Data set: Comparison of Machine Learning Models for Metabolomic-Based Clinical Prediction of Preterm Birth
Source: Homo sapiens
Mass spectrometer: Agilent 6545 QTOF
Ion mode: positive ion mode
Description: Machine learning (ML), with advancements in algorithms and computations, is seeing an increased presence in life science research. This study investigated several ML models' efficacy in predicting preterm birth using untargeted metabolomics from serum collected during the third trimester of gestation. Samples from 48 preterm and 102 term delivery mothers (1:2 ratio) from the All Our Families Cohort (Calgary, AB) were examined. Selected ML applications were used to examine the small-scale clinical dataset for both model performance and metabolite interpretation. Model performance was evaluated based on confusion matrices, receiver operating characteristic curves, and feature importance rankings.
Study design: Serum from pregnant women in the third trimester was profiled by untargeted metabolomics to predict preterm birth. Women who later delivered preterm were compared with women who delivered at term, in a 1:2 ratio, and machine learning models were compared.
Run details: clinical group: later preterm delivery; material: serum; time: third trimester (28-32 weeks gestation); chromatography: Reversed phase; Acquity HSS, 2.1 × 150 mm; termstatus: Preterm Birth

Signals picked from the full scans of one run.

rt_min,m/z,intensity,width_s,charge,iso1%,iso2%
12.18,118.123,9.5e2,155,-,-,-
12.20,123.092,1.3e3,229,-,-,-
12.20,460.268,1.3e3,18,-,-,-
12.20,329.246,1.2e3,4,-,-,-
12.20,441.202,9.7e2,5,-,-,-
12.20,373.210,9.2e2,5,-,-,-
12.23,314.268,1.9e3,3,-,-,-
12.25,311.150,1.5e3,4,-,-,-
12.25,313.146,6.5e2,3,-,-,-
12.25,379.137,5.9e2,3,-,-,-
12.27,111.020,7.8e2,66,-,-,-
12.31,115.964,1.0e3,20,-,-,-
12.31,525.349,5.9e2,11,-,-,-
12.32,245.880,4.4e2,4,-,-,-
12.34,520.580,9.0e2,10,-,-,-
12.36,305.246,2.5e3,4,1,20,-
12.36,683.208,1.6e3,2,1,37,-
12.36,429.153,1.1e3,4,-,-,-
12.36,365.159,8.0e2,4,-,-,-
12.36,417.198,5.5e2,3,-,-,-
12.36,349.210,1.1e3,3,-,-,-
12.36,431.149,4.4e2,3,-,-,-
12.38,508.580,9.3e2,9,1,35,-
12.38,535.395,5.9e2,5,-,-,-
12.39,381.203,9.6e2,5,-,-,-
12.39,383.199,4.7e2,4,-,-,-
12.40,84.945,4.4e2,17,-,-,-
12.41,99.969,1.6e3,14,-,-,-
12.41,100.956,1.3e3,16,-,-,-
12.41,576.330,6.2e2,4,1,47,-
12.42,114.956,7.9e2,16,-,-,-
12.42,101.964,5.7e2,17,-,-,-
12.42,282.278,4.8e2,6,-,-,-
12.42,126.967,7.8e2,17,-,-,-
12.43,284.910,8.8e2,6,-,-,-
12.43,85.941,7.4e2,14,-,-,-
12.43,142.991,4.7e2,15,-,-,-
12.44,143.959,3.3e3,14,-,-,-
12.44,140.995,1.3e3,14,-,-,-
12.44,637.304,8.8e2,4,-,-,-
12.44,145.955,1.3e3,15,-,-,-
12.44,139.987,1.3e3,16,-,-,-
12.45,186.981,2.5e3,15,-,-,-
12.47,405.153,1.5e3,6,-,-,-
12.47,407.149,6.0e2,6,-,-,-
12.48,727.273,2.7e3,3,1,33,-
12.48,437.192,1.2e3,7,1,27,-
12.48,90.976,8.0e2,5,-,-,-
12.48,513.353,9.7e2,2,-,-,-
12.48,559.395,9.4e2,4,1,36,-
12.48,341.160,8.6e2,6,-,-,-
12.48,568.564,7.7e2,9,-,-,-
12.48,303.153,7.4e2,4,-,-,-
12.48,281.247,7.0e2,5,-,-,-
12.48,485.320,6.6e2,3,-,-,-
12.48,491.369,4.6e2,4,-,-,-
12.49,140.068,1.8e3,4,-,-,-
12.49,463.338,1.3e3,5,1,26,-
12.49,557.378,1.3e3,3,1,33,-
12.49,489.353,1.2e3,5,1,39,-
12.49,393.198,5.1e2,2,-,-,-
12.49,515.368,4.9e2,4,-,-,-
12.49,707.376,4.6e2,3,-,-,-
12.49,561.411,8.6e2,5,-,-,-
12.49,353.265,6.0e2,2,-,-,-
12.49,325.210,5.7e2,4,-,-,-
12.49,511.336,5.1e2,4,-,-,-
12.50,531.362,7.0e2,3,-,-,-
12.51,509.379,1.8e3,3,1,32,-
12.54,381.203,7.3e2,4,-,-,-
12.54,453.346,5.6e2,3,-,-,-
12.55,487.338,9.8e2,7,-,-,-
12.56,477.354,4.6e2,4,-,-,-
12.57,141.983,4.7e2,13,-,-,-
12.59,245.879,4.6e2,15,-,-,-
12.62,548.612,8.6e2,13,1,38,-
12.63,677.434,4.8e2,2,-,-,-
12.63,350.211,2.0e3,4,1,20,-
12.68,243.884,1.1e3,11,-,-,-
12.68,536.611,7.8e2,12,1,44,-
12.72,487.338,5.7e2,3,-,-,-
12.73,307.262,4.4e2,3,-,-,-
12.88,552.634,7.4e2,11,-,-,-
12.88,514.445,1.4e3,3,-,-,-
12.89,469.387,2.1e3,3,1,35,-
12.90,521.418,1.1e3,6,1,34,-
12.94,582.206,6.8e2,2,-,-,-
12.94,559.130,5.3e2,4,-,-,-
12.95,584.487,9.6e2,3,-,-,-
12.96,559.394,7.1e2,4,-,-,-
12.96,583.393,2.1e3,3,1,32,-
12.96,513.351,1.4e3,3,1,27,-
12.96,90.976,1.3e3,4,-,-,-
12.96,537.410,8.4e2,3,-,-,-
12.97,397.215,1.1e3,7,-,-,-
12.97,489.353,9.4e2,3,-,-,-
12.97,605.375,5.4e2,3,-,-,-
12.97,543.400,5.1e2,3,-,-,-
12.97,294.938,4.8e2,81,-,-,-
12.97,607.390,2.9e3,3,1,30,-
12.97,226.951,2.7e3,5,-,-,-
12.97,586.503,2.7e3,3,1,29,-
12.97,158.964,1.5e3,8,-,-,-
12.97,515.369,9.4e2,3,1,33,-
12.97,140.068,9.3e2,5,-,-,-
12.97,541.384,7.5e2,3,-,-,-
12.97,493.325,4.8e2,2,-,-,-
12.98,675.378,5.2e2,2,-,-,-
13.00,395.219,3.3e3,7,1,20,-
13.02,107.966,1.2e3,104,-,-,-
13.04,388.210,4.6e2,6,-,-,-
13.05,429.404,5.7e2,5,-,-,-
13.05,139.987,5.6e2,4,-,-,-
13.06,469.387,4.5e2,4,-,-,-
13.07,284.909,4.9e2,3,-,-,-
13.07,243.884,4.8e2,5,-,-,-
13.09,514.445,7.7e2,10,-,-,-
13.10,406.328,2.2e3,9,1,24,-
13.11,513.351,1.3e3,2,1,29,-
13.11,339.182,1.2e3,7,-,-,-
13.11,617.473,6.8e2,4,-,-,-
13.12,615.458,1.0e3,3,1,35,-
13.12,489.353,5.4e2,3,-,-,-
13.12,243.941,1.4e3,54,-,-,-
13.12,382.204,1.3e3,7,-,-,-
13.13,607.390,1.4e3,3,1,34,-
13.13,535.395,8.7e2,4,-,-,-
13.13,589.442,7.3e2,4,1,42,-
13.14,140.068,1.1e3,4,-,-,-
13.14,407.169,6.2e2,6,-,-,-
13.14,586.503,1.3e3,4,1,34,-
13.16,341.177,5.0e2,7,-,-,-
13.34,124.087,1.0e3,102,-,-,-
13.39,563.427,8.5e2,4,-,-,-
13.56,430.912,4.4e2,109,-,-,-
13.57,337.103,5.6e2,96,-,-,-
13.74,105.953,1.1e3,91,-,-,-
13.76,617.473,4.6e2,5,-,-,-
13.76,412.319,6.1e2,184,-,-,-
13.85,365.135,1.3e3,104,-,-,-
13.97,633.148,4.6e2,3,1,55,-
14.03,294.938,4.6e2,17,-,-,-
14.08,519.400,1.1e3,4,1,30,-
14.09,617.473,8.9e2,7,-,-,-
14.09,542.476,5.2e2,3,-,-,-
14.10,388.210,5.7e2,17,-,-,-
14.16,90.976,4.9e2,52,-,-,-
14.20,418.328,4.7e2,4,-,-,-
14.25,147.952,4.5e2,23,-,-,-
14.25,494.564,5.2e2,86,-,-,-
14.30,103.955,2.5e3,94,-,-,-
14.40,413.265,7.0e2,5,-,-,-
14.42,269.208,4.4e2,29,-,-,-
14.46,306.894,4.6e2,54,-,-,-
14.48,393.296,1.2e3,5,-,-,-
14.54,585.269,1.0e3,5,-,-,-
14.65,388.210,5.0e2,15,-,-,-
14.69,619.489,8.4e2,6,-,-,-
14.69,252.972,4.7e2,26,-,-,-
14.71,118.086,4.9e2,14,-,-,-
14.73,78.999,1.2e3,9,-,-,-
14.73,185.989,1.2e3,17,-,-,-
14.73,113.947,7.4e2,14,-,-,-
14.73,99.512,4.8e2,3,-,-,-
14.74,92.006,1.3e3,9,-,-,-
14.74,97.953,4.8e2,5,-,-,-
14.74,128.963,1.1e3,14,-,-,-
14.74,205.968,8.2e2,11,-,-,-
14.74,125.972,6.5e2,16,-,-,-
14.74,59.930,5.5e2,12,-,-,-
14.75,188.978,1.2e3,14,-,-,-
14.75,244.885,9.4e2,12,-,-,-
14.75,285.911,7.2e2,15,-,-,-
14.75,83.996,4.5e2,5,-,-,-
14.75,101.964,2.2e3,16,-,-,-
14.75,116.952,1.8e3,14,-,-,-
14.75,138.980,1.3e3,9,-,-,-
14.75,86.941,5.8e2,13,-,-,-
14.76,124.964,2.8e3,9,-,-,-
14.76,142.991,1.6e3,15,-,-,-
14.76,87.936,1.2e3,14,-,-,-
14.76,57.934,1.0e3,12,-,-,-
14.76,112.018,6.0e2,13,-,-,-
14.76,74.938,4.7e2,14,-,-,-
14.76,147.952,6.0e2,24,-,-,-
14.77,126.967,2.8e3,15,1,15,-
14.77,91.008,2.2e3,8,-,-,-
14.77,245.879,2.2e3,15,1,19,-
14.77,84.946,1.6e3,15,-,-,-
14.77,162.945,1.6e3,11,-,-,-
14.77,111.020,1.6e3,12,-,-,-
14.77,117.959,1.4e3,10,-,-,-
14.77,70.495,8.5e2,7,-,-,-
14.77,75.945,7.5e2,13,-,-,-
14.77,102.954,6.5e2,15,-,-,-
14.77,71.492,6.0e2,7,-,-,-
14.77,165.991,4.9e2,10,-,-,-
14.78,141.983,1.8e3,15,-,-,-
14.78,92.503,1.7e3,9,-,-,-
14.78,286.906,1.6e3,13,-,-,-
